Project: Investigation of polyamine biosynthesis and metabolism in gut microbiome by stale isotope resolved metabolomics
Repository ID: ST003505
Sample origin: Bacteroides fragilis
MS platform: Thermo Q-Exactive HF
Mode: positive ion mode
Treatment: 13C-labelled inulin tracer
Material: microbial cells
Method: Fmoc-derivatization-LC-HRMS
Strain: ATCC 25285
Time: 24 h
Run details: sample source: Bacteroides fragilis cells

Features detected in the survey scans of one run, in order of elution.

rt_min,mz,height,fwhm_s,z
2.60,113.964,1.5e6,25,-
2.60,207.985,1.2e6,161,-
2.60,88.024,8.7e5,4,-
2.64,90.526,5.0e6,41,-
2.64,148.019,4.7e6,20,-
2.64,101.079,1.6e6,13,-
2.64,222.961,9.3e5,158,-
2.65,202.066,8.3e5,27,-
2.72,97.008,2.4e6,9,-
2.73,84.960,2.5e6,16,-
2.73,130.159,1.5e6,28,-
2.77,88.024,1.0e6,11,-
2.78,97.008,2.2e6,8,-
2.80,262.119,1.2e6,21,-
2.81,125.986,3.2e6,9,-
2.88,176.014,3.5e6,381,-
2.91,125.986,3.4e6,14,-
2.92,90.526,4.9e6,20,-
2.94,113.035,8.6e5,58,-
2.96,84.960,2.4e6,6,-
2.96,97.008,2.2e6,8,-
3.00,102.013,8.2e6,5,-
3.03,101.079,1.5e6,12,-
3.03,113.964,1.3e6,3,-
3.04,148.019,4.4e6,13,-
3.04,229.118,2.3e6,18,1
3.04,158.961,1.7e6,156,-
3.04,316.212,1.3e6,14,1
3.04,88.024,9.9e5,47,-
3.04,283.175,8.8e5,13,1
3.05,97.008,2.2e6,3,-
3.08,84.960,2.4e6,6,-
3.08,113.964,1.4e6,2,-
3.09,125.986,3.6e6,9,-
3.09,79.018,1.4e6,38,-
3.09,121.065,9.8e5,5,1
3.11,116.034,1.6e6,8,1
3.13,84.960,2.5e6,12,-
3.13,106.992,1.5e6,46,-
3.16,261.123,7.1e6,26,1
3.16,99.532,4.6e6,34,-
3.16,148.019,4.2e6,5,-
3.16,98.512,1.5e6,41,-
3.17,78.998,1.9e6,87,-
3.19,102.013,8.3e6,4,-
3.26,90.526,5.3e6,18,-
3.26,148.019,4.2e6,9,-
3.26,125.986,3.5e6,9,-
3.26,79.018,1.4e6,8,-
3.27,113.964,1.5e6,22,-
3.29,205.097,2.2e6,16,1
3.29,97.008,1.9e6,13,-
3.32,99.532,4.7e6,9,-
3.32,298.134,9.0e5,21,-
3.38,102.013,8.3e6,4,-
3.39,90.526,4.2e6,3,-
3.39,125.986,3.4e6,4,-
3.43,84.960,2.3e6,7,-
3.44,90.526,5.9e6,4,-
3.44,148.019,4.2e6,222,-
3.44,125.986,3.5e6,2,1
3.44,263.139,2.5e6,36,-
3.44,232.022,9.2e5,20,-
3.45,99.532,5.1e6,6,-
3.49,97.008,1.8e6,7,-
3.49,344.207,1.3e6,11,1
3.50,102.013,8.2e6,5,-
3.51,101.079,1.5e6,11,-
3.55,113.964,1.3e6,8,-
3.55,300.199,8.6e5,9,2
3.56,344.228,3.1e6,10,1
3.56,372.259,2.0e6,11,1
3.56,327.201,1.8e6,11,-
3.57,90.526,5.7e6,21,-
3.61,84.960,2.2e6,8,-
3.61,200.050,2.0e6,34,1
3.61,263.103,1.5e6,11,-
3.61,97.008,1.5e6,4,-
3.61,349.183,1.0e6,9,-
3.62,172.055,8.7e5,33,1
3.65,172.006,2.0e6,17,1
3.65,97.008,1.5e6,42,-
3.65,106.992,1.2e6,118,-
3.66,99.532,5.6e6,24,-
3.66,98.512,1.5e6,20,-
3.66,292.443,9.3e5,11,-
3.66,294.861,8.8e5,15,3
3.67,292.192,1.2e6,11,2
3.69,277.118,1.5e6,12,1
3.69,244.108,8.7e5,11,-
3.74,101.079,1.5e6,11,-
3.74,123.092,1.0e6,36,-
3.79,290.791,8.6e5,10,-
3.81,229.101,3.1e6,30,1
3.81,181.097,1.6e6,16,1
3.83,286.134,1.4e6,15,1
3.89,388.254,6.1e6,9,1
3.89,416.285,3.0e6,9,-
3.89,132.102,8.7e5,26,-
3.90,90.526,7.3e6,8,-
